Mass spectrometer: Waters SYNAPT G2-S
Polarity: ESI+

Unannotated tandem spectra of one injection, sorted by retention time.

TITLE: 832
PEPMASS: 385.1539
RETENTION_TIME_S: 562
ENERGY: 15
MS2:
149.033|42
167.073|42
174.976|67
182.894|50
184.892|50
202.890|79
255.117|100
259.137|42
264.274|62
297.333|92
301.202|65
343.141|44
344.131|69
347.243|54

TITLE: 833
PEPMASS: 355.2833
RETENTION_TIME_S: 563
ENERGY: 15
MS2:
169.818|5
170.099|5
170.943|8
184.892|5
204.172|14
210.124|5
222.908|5
311.271|6
315.228|10
346.360|7
355.278|100
355.288|61

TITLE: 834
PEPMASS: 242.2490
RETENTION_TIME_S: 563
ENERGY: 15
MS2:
106.062|71
116.048|68
120.044|54
128.063|97
159.087|50
170.075|100
185.106|83
190.127|57
206.060|68
212.073|54

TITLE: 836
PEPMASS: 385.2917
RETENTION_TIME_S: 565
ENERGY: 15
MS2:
117.837|1
140.989|1
144.165|1
181.817|1
219.160|1
273.213|1
299.809|1
305.886|1
315.228|1
336.160|1
369.874|1
381.839|1
385.292|100

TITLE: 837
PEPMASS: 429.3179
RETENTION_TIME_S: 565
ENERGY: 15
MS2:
192.213|1
247.182|1
311.295|4
312.293|1
329.053|1
336.114|1
373.122|1
376.959|1
381.353|1
395.106|1
410.416|1
415.728|1
417.158|1
429.319|100

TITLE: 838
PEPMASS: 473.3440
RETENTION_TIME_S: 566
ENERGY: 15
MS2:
165.011|12
184.901|20
197.068|9
200.865|24
210.046|11
217.842|9
254.855|11
263.036|10
311.295|10
331.180|12
354.877|11
363.234|16
466.298|14
473.344|100

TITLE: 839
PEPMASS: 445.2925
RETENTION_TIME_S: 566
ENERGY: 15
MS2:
217.099|11
256.076|12
267.117|10
268.039|12
270.171|16
284.073|62
325.277|12
341.652|12
354.165|10
361.167|15
403.188|16
428.296|14
433.163|11
445.296|100

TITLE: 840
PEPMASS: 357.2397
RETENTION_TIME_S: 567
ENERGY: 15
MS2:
131.985|50
136.111|90
169.103|50
181.135|77
204.062|100
225.061|63
241.969|57
256.038|57
267.145|57
290.078|57
302.208|93
310.093|67
311.215|100
316.242|70

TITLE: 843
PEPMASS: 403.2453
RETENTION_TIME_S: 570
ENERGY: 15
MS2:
180.902|5
255.090|5
283.264|18
284.262|6
284.274|11
302.225|9
304.062|6
321.040|5
344.423|7
347.880|6
360.725|11
374.222|9
374.339|5
403.247|100

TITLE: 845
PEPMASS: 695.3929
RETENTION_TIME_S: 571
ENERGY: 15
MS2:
182.060|40
216.836|100
346.231|38
356.085|34
378.747|47
557.916|49
571.115|40
581.241|39
614.963|43
636.763|31
637.315|37
650.397|30
672.924|35
695.389|41

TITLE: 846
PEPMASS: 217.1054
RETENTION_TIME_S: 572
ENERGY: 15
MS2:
109.078|70
131.045|29
143.075|21
147.089|27
151.932|28
156.097|21
161.107|31
171.082|46
174.106|57
178.123|41
179.128|23
202.079|31
204.080|56
217.106|100

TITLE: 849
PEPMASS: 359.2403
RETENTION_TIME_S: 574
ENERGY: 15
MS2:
176.156|3
219.060|4
223.832|7
233.182|4
239.042|4
243.784|3
249.762|3
270.892|8
278.728|3
307.743|5
324.158|4
327.383|4
337.353|3
359.240|100

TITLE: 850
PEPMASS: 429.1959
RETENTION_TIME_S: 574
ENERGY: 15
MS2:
172.940|22
184.883|32
224.027|26
229.194|36
231.170|40
251.104|23
270.238|22
298.693|21
311.295|100
328.080|25
337.392|22
353.152|31
397.718|25
415.140|22

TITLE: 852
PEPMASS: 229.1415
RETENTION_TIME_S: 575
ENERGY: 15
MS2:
114.094|31
116.105|31
118.063|39
119.061|92
132.084|51
137.085|31
161.086|100
161.096|31
167.070|57
175.134|59
184.091|39
196.056|37
211.056|47
213.101|47

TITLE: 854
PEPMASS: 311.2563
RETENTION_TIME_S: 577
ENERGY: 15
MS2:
107.087|5
108.132|9
123.876|6
142.072|6
148.059|8
174.917|7
177.130|6
203.001|6
222.279|6
256.185|5
264.291|7
279.040|5
293.286|5
311.256|100

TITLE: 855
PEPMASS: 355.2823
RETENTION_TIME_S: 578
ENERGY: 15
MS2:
132.050|2
204.998|2
219.065|3
232.092|3
239.086|2
251.748|2
272.198|7
316.054|2
340.358|3
343.173|2
355.283|100

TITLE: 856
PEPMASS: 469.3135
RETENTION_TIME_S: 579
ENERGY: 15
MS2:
107.968|17
200.862|55
232.100|14
288.153|14
308.805|17
314.161|30
314.887|21
321.922|41
325.269|21
363.284|30
379.412|18
404.204|16
408.160|13
469.310|100

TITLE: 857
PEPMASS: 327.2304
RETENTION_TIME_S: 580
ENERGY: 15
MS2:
106.064|58
137.108|60
145.073|28
186.136|48
186.220|100
209.098|74
209.870|46
231.127|46
255.158|46
272.195|32
284.151|36
313.206|40

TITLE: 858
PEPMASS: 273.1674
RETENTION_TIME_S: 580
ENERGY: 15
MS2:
105.072|31
135.107|46
139.090|29
142.077|49
147.091|38
154.969|29
166.072|26
175.102|37
175.148|40
201.046|39
214.137|29
229.085|33
258.220|32
273.166|100

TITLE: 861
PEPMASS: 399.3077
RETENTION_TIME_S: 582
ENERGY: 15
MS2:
104.053|3
129.912|3
165.087|3
184.075|4
187.060|4
240.150|4
283.261|14
309.382|3
323.715|3
325.990|2
334.793|2
364.109|3
380.329|2
399.309|100

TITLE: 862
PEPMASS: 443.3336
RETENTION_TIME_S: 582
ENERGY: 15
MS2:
106.951|5
122.095|5
127.935|8
137.062|7
161.865|6
214.120|13
226.953|7
242.849|7
264.085|15
351.918|9
354.695|6
358.161|6
443.331|100

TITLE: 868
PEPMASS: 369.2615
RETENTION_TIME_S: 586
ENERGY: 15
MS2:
105.072|18
145.087|22
189.122|40
199.117|17
234.100|35
259.056|37
266.760|30
297.200|26
316.003|35
327.081|27
329.196|27
346.202|21
353.080|21
369.261|100

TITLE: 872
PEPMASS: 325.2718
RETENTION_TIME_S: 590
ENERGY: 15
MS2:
149.194|18
150.920|16
151.175|21
155.154|19
167.951|18
170.063|20
174.029|21
184.115|24
186.067|30
221.231|17
241.928|16
285.868|22
325.269|95
325.276|100

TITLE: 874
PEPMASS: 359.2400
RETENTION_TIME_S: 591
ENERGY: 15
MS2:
149.023|4
158.988|3
163.032|4
224.030|12
227.224|3
242.958|3
274.194|3
306.753|5
315.163|4
329.336|4
341.360|4
349.860|3
355.874|6
359.240|100

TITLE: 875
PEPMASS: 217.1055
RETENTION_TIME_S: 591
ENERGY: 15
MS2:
128.058|22
128.064|32
135.073|100
137.939|22
144.080|37
145.075|22
175.109|58
175.130|35
176.101|48
203.129|49
205.089|29
217.105|66

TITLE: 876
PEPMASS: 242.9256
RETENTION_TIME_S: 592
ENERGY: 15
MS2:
143.083|31
158.108|38
170.154|42
172.110|100
178.095|36
185.108|42
187.124|40
191.125|40
200.071|49
203.127|35
204.089|38
215.131|44
226.158|62
236.255|40

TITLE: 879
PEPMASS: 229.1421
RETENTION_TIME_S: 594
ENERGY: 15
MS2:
100.957|34
131.061|100
132.084|48
146.094|34
159.080|39
165.804|54
172.089|34
173.105|36
174.126|62
175.099|48
189.114|57
191.131|46
212.111|79
214.157|33

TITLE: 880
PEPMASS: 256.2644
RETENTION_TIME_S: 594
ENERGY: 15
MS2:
130.157|42
134.073|47
144.080|51
148.085|42
172.114|38
184.112|73
189.104|93
196.001|100
213.115|51
213.160|44
214.131|56
218.119|42
241.137|44
242.076|40

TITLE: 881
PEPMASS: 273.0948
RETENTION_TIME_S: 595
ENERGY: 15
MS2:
119.061|70
147.092|52
164.116|42
170.096|100
173.028|42
180.074|42
196.061|44
196.112|48
201.138|42
213.105|74
226.161|80
246.019|72
246.056|52
255.180|52

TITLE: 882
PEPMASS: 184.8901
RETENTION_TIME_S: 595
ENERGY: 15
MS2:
120.083|64
124.077|71
124.117|54
127.124|57
140.108|68
148.181|100
166.063|57
173.096|50

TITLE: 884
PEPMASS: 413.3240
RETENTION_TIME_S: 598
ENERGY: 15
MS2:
105.125|2
146.189|3
179.839|2
184.892|2
189.079|2
228.208|2
364.731|2
374.061|2
389.440|3
405.144|2
408.763|2
410.445|2
411.338|2
413.323|100

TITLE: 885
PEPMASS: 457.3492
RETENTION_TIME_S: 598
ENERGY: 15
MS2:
184.894|1
195.093|1
222.977|3
282.308|1
284.271|2
287.775|2
301.142|2
332.144|1
347.179|1
380.288|1
391.710|1
409.709|1
450.037|1
457.349|100

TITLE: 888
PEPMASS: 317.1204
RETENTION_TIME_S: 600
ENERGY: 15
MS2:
123.068|14
161.088|30
163.086|17
184.888|14
217.090|21
235.071|24
248.144|14
251.050|15
261.124|15
274.175|21
275.233|26
280.152|14
286.111|20
317.121|100

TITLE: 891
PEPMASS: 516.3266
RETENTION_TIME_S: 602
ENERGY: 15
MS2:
120.865|9
158.961|13
232.809|7
234.065|7
276.855|12
347.698|7
365.090|10
375.127|8
396.402|8
405.754|9
424.969|7
425.222|10
460.779|10
516.328|100

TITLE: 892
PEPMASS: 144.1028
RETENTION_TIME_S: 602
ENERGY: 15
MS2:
103.954|89
105.955|100
126.092|46
144.102|36

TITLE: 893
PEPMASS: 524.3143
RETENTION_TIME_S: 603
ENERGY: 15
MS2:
160.972|31
182.120|38
184.880|39
184.888|100
207.162|95
216.836|42
256.964|33
281.151|52
332.140|50
425.970|39
427.194|36
446.132|34
489.303|31
518.749|36

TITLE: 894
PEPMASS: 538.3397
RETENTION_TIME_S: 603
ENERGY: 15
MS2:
184.887|22
185.889|23
200.863|23
226.105|20
268.852|31
270.208|41
281.050|25
283.052|28
287.150|26
369.792|100
404.167|24
415.040|20
448.161|21
490.592|35

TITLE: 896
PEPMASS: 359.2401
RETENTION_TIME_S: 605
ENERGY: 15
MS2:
108.084|4
111.023|4
134.054|8
159.172|6
160.140|4
172.176|4
188.784|4
222.813|4
229.847|5
321.233|4
339.105|5
343.121|4
344.100|4
359.240|100

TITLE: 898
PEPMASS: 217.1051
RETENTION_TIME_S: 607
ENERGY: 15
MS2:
108.006|64
115.004|49
120.068|100
120.080|51
132.082|57
133.089|45
143.078|62
144.078|64
146.063|44
147.081|57
159.088|81
160.083|47
175.101|55
198.100|77

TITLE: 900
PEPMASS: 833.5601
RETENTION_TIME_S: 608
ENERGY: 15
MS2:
143.161|83
182.059|85
182.947|57
268.999|61
358.842|100
377.143|98
407.889|93
478.839|74
530.046|72
631.741|70
667.285|59
725.497|67
775.463|85
833.570|89

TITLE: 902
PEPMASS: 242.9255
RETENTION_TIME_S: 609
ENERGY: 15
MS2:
133.999|39
135.057|48
135.138|39
140.128|100
151.907|42
173.824|38
185.084|39
188.957|44
189.109|53
193.141|43
214.194|45
217.819|62
223.831|39
227.128|68

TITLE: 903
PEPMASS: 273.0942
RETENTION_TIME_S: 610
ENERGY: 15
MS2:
119.075|30
144.077|55
147.103|27
150.103|54
151.116|43
156.084|100
161.098|33
173.106|27
175.016|82
180.081|49
183.103|25
186.121|31
193.116|24
214.136|48

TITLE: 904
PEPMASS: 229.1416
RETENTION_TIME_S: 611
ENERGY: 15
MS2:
107.060|59
147.088|41
148.087|68
158.093|80
160.079|41
164.110|32
172.088|59
174.088|43
174.129|82
182.090|48
185.080|84
187.096|32
190.072|100
198.098|50

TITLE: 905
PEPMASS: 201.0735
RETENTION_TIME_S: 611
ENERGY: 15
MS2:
128.064|55
129.071|76
138.132|58
142.083|61
144.078|54
144.083|74
145.077|63
148.077|97
157.090|61
161.107|100
174.126|63
186.023|47
186.103|63
189.115|52

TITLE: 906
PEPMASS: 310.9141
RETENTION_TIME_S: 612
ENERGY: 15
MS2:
128.065|61
160.171|46
194.082|37
199.856|41
207.082|34
213.125|66
215.128|44
226.131|46
254.101|37
275.915|49
294.131|41
299.181|100

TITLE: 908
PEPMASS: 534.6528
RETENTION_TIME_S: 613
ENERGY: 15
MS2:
206.831|67
211.938|67
213.180|60
227.200|71
240.821|77
336.202|100
345.419|63
367.206|72
383.769|67
387.438|64
389.859|63
390.393|62
449.842|64
517.920|63

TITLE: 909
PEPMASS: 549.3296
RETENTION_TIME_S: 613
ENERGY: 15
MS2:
201.862|72
225.101|90
275.109|59
364.214|100
374.801|56
397.974|64
418.902|72
457.653|59
472.431|92
479.222|62
495.869|77
513.905|74
522.477|56
530.406|82

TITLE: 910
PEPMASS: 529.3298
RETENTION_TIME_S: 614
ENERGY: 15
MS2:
124.925|96
150.125|60
157.066|70
179.807|98
200.863|100
247.068|70
260.863|79
395.104|55
402.083|60
438.740|66
448.170|62
458.558|74
526.102|53
529.335|53

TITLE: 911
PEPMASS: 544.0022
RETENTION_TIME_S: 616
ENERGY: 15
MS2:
122.916|46
122.924|100
158.029|41
158.961|96
216.842|41
216.922|39
246.009|37
258.899|48
263.834|41
275.166|77
278.841|77
342.766|39
475.254|43
499.966|77

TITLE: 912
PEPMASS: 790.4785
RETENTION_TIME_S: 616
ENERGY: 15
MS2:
106.953|57
112.896|42
122.923|34
198.992|47
269.020|54
404.857|47
419.027|36
452.839|42
565.473|54
595.882|38
635.470|33
672.932|39
681.360|34
702.944|100

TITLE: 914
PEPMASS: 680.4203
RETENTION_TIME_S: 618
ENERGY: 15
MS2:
122.926|2
226.236|2
230.755|2
276.703|5
353.402|2
375.215|3
476.026|2
482.536|2
516.854|2
558.612|3
631.530|2
650.420|10
657.152|2
680.420|100

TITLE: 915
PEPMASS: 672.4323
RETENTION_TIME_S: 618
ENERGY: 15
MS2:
122.923|1
128.936|2
231.855|1
253.167|1
392.211|2
418.345|1
530.004|1
576.533|1
590.704|1
606.397|1
607.529|1
646.354|1
656.755|1
672.433|100

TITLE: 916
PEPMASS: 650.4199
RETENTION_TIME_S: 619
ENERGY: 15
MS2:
133.087|1
242.926|1
258.104|1
312.664|1
498.898|1
564.672|1
566.815|1
573.289|1
606.903|2
608.141|1
618.721|1
625.075|1
648.871|1
650.419|100

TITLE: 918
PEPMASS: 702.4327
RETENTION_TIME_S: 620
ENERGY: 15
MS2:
112.893|39
272.863|47
280.963|42
359.743|42
364.925|65
437.872|58
508.307|42
546.713|47
610.721|42
623.433|100
636.887|56
649.340|64
672.922|52
702.429|43

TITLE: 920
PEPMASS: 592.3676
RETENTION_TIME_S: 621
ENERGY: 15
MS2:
240.006|2
328.408|2
337.157|2
407.847|2
447.408|2
486.265|2
525.081|2
532.476|2
543.107|2
546.081|2
547.471|2
562.370|2
562.879|2
592.368|100

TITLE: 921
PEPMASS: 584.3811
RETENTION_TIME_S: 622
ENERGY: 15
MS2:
158.965|1
242.924|1
299.136|1
380.107|1
437.384|1
442.314|1
499.327|1
510.074|1
511.653|1
516.278|1
528.772|1
543.294|1
570.992|1
584.382|100

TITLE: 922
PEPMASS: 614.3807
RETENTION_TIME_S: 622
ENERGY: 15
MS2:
182.056|43
216.838|49
370.403|100
379.324|40
407.875|42
475.342|71
496.818|38
500.213|100
502.958|55
517.659|53
540.649|56
576.384|80
585.388|58
614.382|99

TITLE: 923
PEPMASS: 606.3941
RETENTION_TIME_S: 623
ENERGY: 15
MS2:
232.812|17
258.821|17
268.856|20
270.051|17
281.049|26
396.833|21
493.755|27
540.349|18
540.847|19
564.365|20
572.368|25
580.270|23
583.021|22
606.398|100

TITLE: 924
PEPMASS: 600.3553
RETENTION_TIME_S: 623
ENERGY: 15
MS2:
106.951|24
123.942|30
162.890|24
168.988|42
184.890|21
190.048|44
242.923|30
244.925|23
370.055|28
380.892|35
447.306|25
544.672|100
561.912|41
600.353|63

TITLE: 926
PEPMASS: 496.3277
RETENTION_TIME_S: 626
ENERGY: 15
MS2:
118.119|3
138.835|3
140.908|4
194.871|5
251.136|3
269.042|3
272.094|2
360.199|4
399.362|3
410.761|3
426.341|2
447.291|3
468.216|3
496.328|100

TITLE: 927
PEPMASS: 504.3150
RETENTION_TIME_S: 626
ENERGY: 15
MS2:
216.839|35
232.814|100
243.271|45
257.255|62
314.149|77
329.321|33
340.873|78
367.183|40
398.037|53
416.461|43
427.482|38
450.328|48
471.367|37
484.368|47

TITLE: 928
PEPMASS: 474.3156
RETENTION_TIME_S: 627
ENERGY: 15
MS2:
183.843|9
200.860|8
200.866|7
268.848|11
277.805|6
346.100|7
355.974|6
390.073|8
405.169|6
407.772|10
427.150|8
469.971|7
470.473|10
474.316|100

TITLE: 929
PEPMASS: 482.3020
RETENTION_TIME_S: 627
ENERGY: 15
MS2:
106.953|16
114.037|19
124.925|20
213.007|21
234.836|22
234.936|23
247.038|100
250.050|21
301.142|24
337.135|17
413.265|32
437.920|68
443.307|17
477.458|18

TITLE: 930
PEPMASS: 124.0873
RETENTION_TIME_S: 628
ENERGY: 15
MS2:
107.060|38
124.087|100

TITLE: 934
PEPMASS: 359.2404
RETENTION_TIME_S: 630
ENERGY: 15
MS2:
134.095|4
178.147|5
190.056|3
224.032|7
261.111|5
282.113|4
317.211|11
326.966|5
332.729|4
359.239|100

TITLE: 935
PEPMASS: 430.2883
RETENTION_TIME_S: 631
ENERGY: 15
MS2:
100.050|13
178.885|17
184.958|28
193.001|16
253.200|22
284.268|18
311.296|100
312.291|15
312.305|35
316.121|22
401.448|25
415.331|32

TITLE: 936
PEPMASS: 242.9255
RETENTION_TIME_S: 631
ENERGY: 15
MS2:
105.972|100
122.064|48
130.066|54
131.080|70
145.191|46
149.081|61
172.111|50
174.103|41
198.104|33
201.103|43
205.156|100
226.081|33
229.158|33

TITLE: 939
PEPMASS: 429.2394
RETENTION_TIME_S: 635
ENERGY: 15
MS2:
122.925|12
158.962|18
158.966|33
170.941|13
210.934|17
250.904|26
271.122|16
283.265|13
311.296|100
312.295|82
358.443|15

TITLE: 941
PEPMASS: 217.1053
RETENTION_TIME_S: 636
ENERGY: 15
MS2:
122.088|60
132.059|83
137.092|47
141.997|60
147.080|45
162.096|50
163.128|36
175.076|38
176.118|36
177.139|48
186.103|100

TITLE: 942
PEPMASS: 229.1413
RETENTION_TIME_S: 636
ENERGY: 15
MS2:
120.082|27
123.055|27
131.062|43
144.083|31
155.086|51
171.039|63
172.084|41
173.072|37
174.127|100
183.094|59
190.108|35
200.106|53
213.098|63
229.140|29

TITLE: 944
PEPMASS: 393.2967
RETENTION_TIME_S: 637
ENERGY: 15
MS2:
114.099|94
171.058|79
182.191|79
193.140|81
207.254|100
212.790|69
246.951|90
251.771|77
255.874|73
282.745|67
346.293|67
374.366|96
375.465|71
388.457|75

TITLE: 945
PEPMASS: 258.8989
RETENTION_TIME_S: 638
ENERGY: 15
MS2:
106.074|90
127.057|50
133.067|57
133.993|74
145.078|100
156.070|74
162.107|71
174.115|57
184.096|81
189.139|50
192.112|55
203.151|50
204.166|62
217.122|48

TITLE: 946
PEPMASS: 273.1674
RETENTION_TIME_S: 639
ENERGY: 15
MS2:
109.076|38
113.073|49
123.095|47
139.054|45
146.097|47
150.066|42
172.093|100
175.100|42
195.092|36
203.978|60
214.097|40
223.069|42
246.854|38
273.165|77

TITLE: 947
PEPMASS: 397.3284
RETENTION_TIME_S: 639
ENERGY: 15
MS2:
113.871|64
124.924|64
136.131|76
167.087|75
168.094|88
221.065|100
283.264|80
358.148|80

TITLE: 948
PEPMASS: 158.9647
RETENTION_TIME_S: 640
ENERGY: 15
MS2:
105.045|70
117.056|90
135.091|60
144.086|100
146.096|47
147.083|77

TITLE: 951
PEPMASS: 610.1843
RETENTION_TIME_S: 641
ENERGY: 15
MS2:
147.064|31
147.071|21
221.085|59
266.999|61
267.998|27
281.052|48
282.055|11
283.047|15
285.013|11
326.965|11
355.070|100
356.068|33
400.987|53
610.180|11

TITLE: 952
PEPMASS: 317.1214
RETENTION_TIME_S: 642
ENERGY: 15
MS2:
107.986|30
136.076|19
145.090|28
174.129|31
194.155|45
232.807|18
235.104|22
249.066|27
263.246|24
274.141|26
277.061|18
317.125|100

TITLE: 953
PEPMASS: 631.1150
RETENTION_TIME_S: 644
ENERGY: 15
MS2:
122.923|3
190.916|3
216.841|7
264.846|3
274.792|3
370.862|3
380.170|4
469.436|3
592.269|5
594.137|3
607.709|3
608.918|3
621.914|3
631.115|100

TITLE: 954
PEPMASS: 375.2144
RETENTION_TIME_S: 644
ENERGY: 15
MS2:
106.952|37
142.078|42
158.965|42
190.134|50
253.134|39
268.000|39
275.189|100
277.114|50
294.189|58

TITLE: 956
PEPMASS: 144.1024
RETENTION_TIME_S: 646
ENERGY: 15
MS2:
103.957|19
105.954|18
108.053|14
109.020|11
110.924|16
111.045|14
111.987|12
113.018|19
121.075|10
128.050|10
131.061|21
131.973|10
144.104|100

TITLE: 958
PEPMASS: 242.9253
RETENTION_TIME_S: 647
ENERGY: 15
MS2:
162.104|97
172.103|44
187.133|77
201.123|62
218.171|100
230.154|92

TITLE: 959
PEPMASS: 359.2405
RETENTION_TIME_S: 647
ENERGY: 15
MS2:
157.066|15
164.027|14
224.029|10
255.076|11
259.228|11
284.785|10
293.131|8
312.390|9
316.140|10
320.153|11
324.989|9
359.243|100

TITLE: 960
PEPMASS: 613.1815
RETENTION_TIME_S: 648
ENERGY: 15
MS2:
147.064|25
221.086|49
223.081|25
242.928|26
258.900|27
266.994|41
268.997|76
270.985|22
281.049|43
282.050|24
283.050|27
357.072|100
402.980|24
403.987|28

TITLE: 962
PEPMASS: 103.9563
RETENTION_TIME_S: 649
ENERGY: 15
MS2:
103.874|100

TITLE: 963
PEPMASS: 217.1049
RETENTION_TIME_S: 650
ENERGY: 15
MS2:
110.074|53
132.085|59
133.076|67
145.072|56
147.081|50
148.185|100
158.081|50
159.045|82
159.095|74
160.054|53
162.093|50
176.111|50
177.112|74
185.014|50

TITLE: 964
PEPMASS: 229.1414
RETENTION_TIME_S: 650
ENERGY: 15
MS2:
109.077|85
115.055|56
132.062|62
132.070|85
147.092|62
147.100|68
149.082|82
160.101|71
162.104|76
170.096|97
174.100|87
174.106|69
174.129|100
188.081|97

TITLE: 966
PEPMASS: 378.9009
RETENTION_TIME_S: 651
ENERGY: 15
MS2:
106.950|57
112.896|36
174.017|54
186.915|30
232.115|100
238.954|67
295.117|46

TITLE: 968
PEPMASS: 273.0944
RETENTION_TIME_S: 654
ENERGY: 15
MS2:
102.850|68
112.064|85
146.058|100
146.964|66
150.092|100
152.069|85
158.821|68
169.884|63
190.815|66
191.031|66
191.941|83
206.242|66
217.141|71
270.991|68

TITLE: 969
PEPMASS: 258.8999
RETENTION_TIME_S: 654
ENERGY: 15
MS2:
136.078|33
164.094|55
172.086|53
190.991|34
197.109|47
202.088|100
213.122|38
214.009|31
217.066|28
218.127|33
219.106|29
241.128|56
241.134|27
242.157|33

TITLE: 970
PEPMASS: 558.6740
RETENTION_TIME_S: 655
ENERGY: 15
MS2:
108.947|47
134.865|66
150.979|36
233.135|53
290.322|68
303.132|44
388.884|100
445.255|63
449.967|36
464.953|36
468.192|39
474.383|49
501.321|37
537.250|76

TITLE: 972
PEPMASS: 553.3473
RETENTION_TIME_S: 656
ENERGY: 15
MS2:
122.926|68
158.964|49
196.210|53
216.926|45
224.032|47
224.900|49
302.010|49
376.766|64
383.875|62
473.806|100
482.685|57
488.901|55
529.516|60
553.345|57
